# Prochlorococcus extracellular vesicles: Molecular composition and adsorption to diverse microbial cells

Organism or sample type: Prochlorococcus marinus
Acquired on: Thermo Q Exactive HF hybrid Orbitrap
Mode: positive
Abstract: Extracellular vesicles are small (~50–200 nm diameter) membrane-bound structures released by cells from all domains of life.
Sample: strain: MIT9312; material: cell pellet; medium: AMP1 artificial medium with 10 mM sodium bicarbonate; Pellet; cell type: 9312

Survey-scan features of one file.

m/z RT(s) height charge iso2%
716.531 116 7.7e4 - -
220.119 116 6.2e4 - -
652.241 117 2.1e5 - -
98.097 117 5.4e4 - -
393.286 118 4.8e5 1 -
304.175 118 2.7e5 - -
376.259 118 2.6e5 - -
226.118 118 1.5e5 - -
344.207 118 1.5e5 - -
309.131 118 1.2e5 - -
170.056 118 1.1e5 - -
80.948 118 7.5e4 - -
153.113 118 6.2e4 - -
184.920 118 6.0e4 - -
337.158 120 1.5e5 - -
432.238 120 1.3e5 - -
555.318 120 9.9e4 - -
476.264 120 5.5e4 - -
308.207 121 2.5e5 - -
415.211 121 1.5e5 - -
313.162 121 1.4e5 - -
316.321 121 1.3e5 - -
291.180 121 1.2e5 - -
404.206 121 7.6e4 - -
330.228 121 7.1e4 - -
300.181 121 6.3e4 - -
288.290 122 4.1e5 1 -
485.359 122 9.9e4 - -
318.112 123 9.4e4 - -
249.185 123 6.0e4 - -
158.027 123 5.9e4 - -
360.238 123 1.7e5 - -
261.110 123 1.3e5 - -
216.124 123 8.2e4 - -
163.075 123 7.9e4 - -
267.195 123 6.7e4 - -
269.211 123 6.1e4 - -
257.136 123 5.4e4 - -
232.069 124 2.1e5 - -
130.025 124 1.6e5 - -
168.040 124 1.4e5 - -
280.176 125 3.8e5 - -
350.194 125 3.2e5 - -
81.071 125 2.6e5 - -
263.149 125 2.4e5 - -
260.186 125 1.2e5 - -
324.202 125 9.2e4 - -
446.239 125 7.4e4 - -
265.064 125 6.1e4 - -
208.181 126 5.6e4 - -
268.212 126 5.5e4 - -
113.060 127 5.1e5 - -
285.131 127 2.5e5 - -
390.249 127 2.3e5 - -
245.201 127 1.9e5 - -
241.105 127 1.7e5 - -
244.191 127 1.6e5 - -
236.149 127 1.6e5 - -
192.138 127 1.5e5 - -
219.123 127 1.4e5 - -
131.107 127 1.3e5 - -
199.181 127 1.1e5 - -
331.210 127 1.1e5 - -
271.152 127 8.7e4 - -
309.227 127 7.4e4 - -
131.126 127 6.6e4 - -
339.345 127 6.5e4 - -
125.060 127 6.1e4 - -
116.071 127 6.0e4 - -
411.989 127 5.9e4 - -
263.085 127 5.8e4 - -
94.546 127 5.5e4 - -
185.115 128 1.7e5 - -
221.102 128 1.2e5 - -
245.115 128 8.4e4 - -
321.243 128 8.1e4 - -
212.033 128 7.4e4 - -
159.065 128 7.1e4 - -
152.071 128 6.4e4 - -
163.133 129 2.6e5 - -
243.084 129 2.2e5 - -
238.129 129 1.1e5 - -
233.079 129 8.5e4 - -
149.060 129 5.9e4 - -
138.128 129 5.9e4 - -
353.218 130 5.7e5 1 -
251.185 130 5.6e5 1 -
299.121 130 4.1e5 1 -
295.212 130 7.1e4 - -
183.149 130 6.6e4 - -
256.059 130 6.5e4 - -
273.167 131 4.0e5 1 -
260.222 131 3.0e5 - -
200.164 132 3.6e5 - -
249.105 132 7.6e4 - -
342.249 133 8.8e4 - -
347.205 133 8.2e4 - -
219.095 134 1.6e5 - -
281.196 134 1.5e5 - -
195.186 134 1.2e5 - -
131.060 134 1.1e5 - -
120.081 134 1.1e5 - -
227.126 134 7.2e4 - -
595.166 134 6.6e4 - -
867.525 134 6.3e4 - -
159.113 134 6.0e4 - -
186.944 134 5.8e4 - -
208.073 134 5.4e4 - -
282.137 135 3.7e5 - -
348.210 135 3.7e5 1 -
343.190 135 2.7e5 - -
237.170 135 2.4e5 - -
106.066 135 2.0e5 - -
180.102 135 1.6e5 - -
143.120 135 1.3e5 - -
209.052 135 1.2e5 - -
428.049 135 1.1e5 - -
183.143 135 9.0e4 - -
354.051 135 9.0e4 - -
279.170 135 8.8e4 - -
122.007 135 6.4e4 - -
298.186 135 6.3e4 - -
444.271 135 6.3e4 - -
285.030 135 5.7e4 - -
163.032 136 6.1e5 - -
99.092 136 3.7e5 - -
109.102 136 3.5e5 - -
310.026 136 2.4e5 - -
228.196 136 1.5e5 - -
155.107 136 1.3e5 - -
303.178 136 1.3e5 - -
373.093 136 1.1e5 - -
165.071 136 9.4e4 - -
659.132 136 9.2e4 - -
95.025 136 8.8e4 - -
473.071 136 8.6e4 - -
406.343 136 8.0e4 - -
213.110 136 7.2e4 - -
294.952 136 6.7e4 - -
220.133 136 5.5e4 - -
308.028 137 5.5e5 - -
328.233 137 2.4e5 - -
198.185 137 2.3e5 - -
272.970 137 2.2e5 - -
204.059 137 2.1e5 - -
333.188 137 1.7e5 - -
259.152 137 1.6e5 - -
235.089 137 1.5e5 - -
235.081 137 1.4e5 - -
471.074 137 1.4e5 - -
527.129 137 1.1e5 - -
304.285 137 9.5e4 - -
516.982 137 9.1e4 - -
651.419 137 8.8e4 - -
150.113 137 8.1e4 - -
160.133 137 7.9e4 - -
136.022 137 7.8e4 - -
143.114 137 7.3e4 - -
230.175 137 7.3e4 - -
254.160 137 7.1e4 - -
352.201 137 6.8e4 - -
156.138 138 5.8e5 - -
214.180 138 1.3e5 - -
377.004 138 9.5e4 - -
564.359 138 9.4e4 - -
311.206 138 8.9e4 - -
209.075 138 8.2e4 - -
344.316 138 7.3e4 - -
182.154 138 7.3e4 - -
224.085 138 6.9e4 - -
243.134 138 6.8e4 - -
295.101 138 6.5e4 - -
174.149 138 6.4e4 - -
173.117 138 6.0e4 - -
135.080 138 5.8e4 - -
350.196 139 1.9e5 - -
623.250 139 1.6e5 - -
355.132 139 1.4e5 - -
244.154 139 1.0e5 - -
95.044 139 5.9e4 - -
99.069 139 5.7e4 - -
198.113 139 5.3e4 - -
221.170 139 6.0e5 2 -
267.180 139 4.0e5 - -
184.170 139 3.7e5 - -
520.333 139 3.6e5 1 -
193.144 139 3.6e5 - -
289.162 139 3.2e5 - -
186.149 139 2.7e5 - -
284.207 139 1.9e5 - -
142.123 139 1.4e5 - -
210.170 139 8.7e4 - -
129.139 139 6.4e4 - -
245.136 140 4.5e5 - -
342.121 140 2.9e5 - -
237.106 140 2.7e5 - -
245.186 140 2.4e5 - -
218.175 140 1.9e5 - -
358.244 140 1.4e5 - -
198.149 140 1.3e5 - -
237.232 140 9.8e4 - -
441.332 140 9.0e4 - -
358.207 140 8.3e4 - -
112.062 140 7.4e4 - -
180.035 140 7.4e4 - -
193.080 140 7.3e4 - -
182.173 140 7.3e4 - -
195.149 140 6.8e4 - -
223.154 141 5.7e5 - -
481.262 141 2.1e5 - -
158.118 141 1.1e5 - -
182.129 141 6.8e4 - -
137.090 141 5.5e4 - -
314.217 142 3.5e5 - -
219.113 142 2.5e5 - -
516.302 142 1.9e5 - -
202.086 142 1.8e5 - -
297.191 142 1.5e5 - -
191.031 142 1.2e5 - -
296.045 142 8.7e4 - -
295.111 142 7.1e4 - -
103.098 142 5.6e4 - -
371.228 143 5.8e5 1 -
266.223 143 5.3e5 - -
234.918 143 4.6e5 - -
105.043 143 4.3e5 - -
274.910 143 3.8e5 - -
409.183 143 3.6e5 - -
175.098 143 3.2e5 - -
472.276 143 3.1e5 - -
113.091 143 2.8e5 - -
319.173 143 2.6e5 - -
367.094 143 2.6e5 - -
453.210 143 2.5e5 - -
415.254 143 2.2e5 - -
265.189 143 2.0e5 - -
340.882 143 1.9e5 - -
185.115 143 1.9e5 - -
188.093 143 1.9e5 - -
177.077 143 1.5e5 - -
250.892 143 1.5e5 - -
162.103 143 1.4e5 - -
137.071 143 1.2e5 - -
257.074 143 1.2e5 - -
225.197 143 1.1e5 - -
220.170 143 1.1e5 - -
232.090 143 1.1e5 - -
290.884 143 1.0e5 - -
217.043 143 9.9e4 - -
347.226 143 9.8e4 - -
194.104 143 9.3e4 - -
126.092 143 9.3e4 - -
95.086 143 9.2e4 - -
153.063 143 9.0e4 - -
167.118 143 8.2e4 - -
208.939 143 8.2e4 - -
233.165 143 8.1e4 - -
218.104 143 8.0e4 - -
169.072 143 7.9e4 - -
107.061 143 7.5e4 - -
121.076 143 7.3e4 - -
114.103 143 7.1e4 - -
168.138 143 6.3e4 - -
204.124 143 6.3e4 - -
137.107 143 6.1e4 - -
214.109 143 5.8e4 - -
494.043 143 5.4e4 - -
226.180 144 4.8e5 - -
311.106 144 3.9e5 - -
244.191 144 2.7e5 - -
314.181 144 1.1e5 - -
180.138 144 8.5e4 - -
274.057 144 6.8e4 - -
266.173 145 1.0e5 - -
106.087 146 3.8e5 - -
261.069 146 3.4e5 - -
334.158 146 3.3e5 1 -
270.191 146 2.9e5 - -
189.048 146 1.9e5 - -
180.063 146 1.9e5 - -
193.109 146 1.6e5 - -
253.101 146 1.0e5 - -
154.123 146 1.0e5 - -
180.061 146 8.9e4 - -
251.173 146 8.9e4 - -
237.069 146 8.2e4 - -
187.098 146 7.9e4 - -
265.100 146 7.5e4 - -
154.086 146 7.3e4 - -
96.064 146 7.0e4 - -
196.145 146 6.9e4 - -
251.991 146 6.6e4 - -
139.050 146 6.0e4 - -
156.113 146 5.8e4 - -
365.157 147 5.6e5 - -
139.123 147 4.4e5 - -
428.249 147 4.3e5 1 -
334.097 147 3.5e5 - -
229.191 147 3.5e5 - -
313.996 147 3.5e5 - -
449.147 147 3.5e5 - -
563.266 147 2.5e5 - -
335.142 147 2.3e5 - -
163.123 147 1.9e5 - -
433.205 147 1.5e5 - -
395.125 147 1.5e5 - -
335.978 147 1.5e5 - -
383.104 147 1.0e5 - -
404.032 147 1.0e5 - -
181.122 147 1.0e5 - -
111.075 147 9.5e4 - -
342.212 147 8.3e4 - -
98.061 147 7.9e4 - -
192.088 147 7.7e4 - -
131.126 147 7.2e4 - -
227.184 147 6.2e4 - -
196.097 148 6.2e5 - -
201.110 148 3.3e5 - -
168.946 148 2.4e5 - -
148.993 148 1.6e5 - -
385.110 148 1.3e5 - -
153.139 148 1.2e5 - -
137.060 148 1.2e5 - -
261.121 148 9.5e4 - -
98.097 148 9.1e4 - -
208.170 148 8.3e4 - -
131.082 148 7.2e4 - -
159.113 148 7.1e4 - -
112.095 148 6.5e4 - -
231.120 149 5.7e5 - -
235.054 149 4.8e5 - -
367.196 149 1.8e5 - -
136.076 149 1.5e5 - -
226.165 149 1.4e5 - -
252.207 149 1.3e5 - -
323.057 149 9.6e4 - -
226.211 149 7.9e4 - -
151.035 149 6.4e4 - -
332.081 149 6.0e4 - -
320.143 150 3.8e5 1 -
381.110 150 2.6e5 - -
389.178 150 1.5e5 - -
189.102 150 1.4e5 - -
303.142 150 1.2e5 - -
165.062 150 1.0e5 - -
186.113 150 7.7e4 - -
436.152 150 7.3e4 - -
115.123 150 7.2e4 - -
405.110 150 6.6e4 - -
530.143 150 6.2e4 - -
230.140 151 3.6e5 - -
231.170 151 2.6e5 - -
203.064 151 2.1e5 - -
182.190 151 1.3e5 - -
140.107 151 1.1e5 - -
564.269 151 1.0e5 - -
140.068 151 9.7e4 - -
215.094 151 8.6e4 - -
223.180 151 7.7e4 - -
392.097 151 7.0e4 - -
100.076 152 6.4e5 - -
384.223 152 4.6e5 - -
267.080 152 3.6e5 - -
165.102 152 2.3e5 - -
254.150 152 2.3e5 - -
281.150 152 2.1e5 - -
215.175 152 1.7e5 - -
463.163 152 1.5e5 - -
298.186 152 1.1e5 - -
236.073 152 8.3e4 - -
138.091 152 7.8e4 - -
156.102 152 7.5e4 - -
411.989 152 7.2e4 - -
254.160 152 7.1e4 - -
336.326 152 7.1e4 - -
105.045 152 6.8e4 - -
238.191 152 6.0e4 - -
177.102 153 4.8e5 - -
186.149 153 2.3e5 - -
220.154 153 1.3e5 - -
251.223 153 7.8e4 - -
444.270 153 7.4e4 - -
377.005 153 7.1e4 - -
323.170 154 3.0e5 - -
259.115 154 2.1e5 - -
345.152 154 1.6e5 - -
452.147 154 1.5e5 - -
494.043 154 9.2e4 - -
488.308 154 9.0e4 - -
129.139 154 8.8e4 - -
166.086 154 6.9e4 - -
216.159 155 5.3e5 - -
187.094 155 3.4e5 - -
165.113 155 3.1e5 - -
263.085 155 2.6e5 - -
337.105 155 2.6e5 - -
212.164 155 1.9e5 - -
180.035 155 1.1e5 - -
300.181 155 8.0e4 - -
238.119 155 7.7e4 - -
